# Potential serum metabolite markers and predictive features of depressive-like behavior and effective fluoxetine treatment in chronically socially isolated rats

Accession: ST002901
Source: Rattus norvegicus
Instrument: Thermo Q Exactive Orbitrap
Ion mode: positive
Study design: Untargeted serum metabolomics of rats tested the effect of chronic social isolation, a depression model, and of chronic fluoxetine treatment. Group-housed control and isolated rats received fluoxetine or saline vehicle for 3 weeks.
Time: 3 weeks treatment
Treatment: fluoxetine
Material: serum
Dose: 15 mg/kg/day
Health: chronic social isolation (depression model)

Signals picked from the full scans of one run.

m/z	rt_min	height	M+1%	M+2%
342.043	10.02	6.6e5	-	-
554.055	10.02	6.5e5	-	-
164.070	10.02	5.4e5	-	-
448.049	10.02	4.8e5	-	-
181.037	10.02	4.6e5	-	-
501.049	10.02	4.5e5	-	-
444.055	10.02	4.4e5	-	-
283.049	10.02	4.4e5	-	-
391.052	10.02	3.5e5	-	-
497.056	10.02	3.4e5	-	-
160.075	10.02	3.3e5	-	-
605.060	10.02	3.2e5	-	-
607.057	10.02	2.9e5	-	-
79.007	10.02	1.8e5	-	-
121.064	10.07	1.4e6	-	-
156.074	10.07	7.4e5	-	-
148.047	10.07	6.1e5	-	-
275.196	10.07	4.2e5	-	-
144.080	10.07	2.7e5	-	-
255.133	10.12	1.1e6	-	-
180.086	10.12	1.0e6	-	-
295.128	10.12	4.3e5	-	-
128.070	10.12	3.2e5	-	-
182.985	10.17	8.0e5	-	-
110.020	10.17	4.8e5	-	-
118.122	10.17	4.5e5	-	-
213.982	10.17	3.8e5	-	-
118.103	10.17	3.2e5	-	-
172.956	10.17	3.0e5	-	-
157.097	10.23	8.6e5	-	-
116.064	10.23	7.8e5	-	-
116.062	10.23	5.9e5	-	-
174.112	10.23	4.8e5	-	-
312.110	10.23	2.2e5	-	-
758.565	10.23	1.9e5	-	-
246.992	10.23	1.7e5	-	-
261.144	10.23	1.5e5	-	-
703.573	10.23	8.1e4	-	-
245.160	10.28	4.6e5	-	-
60.045	10.28	3.7e5	-	-
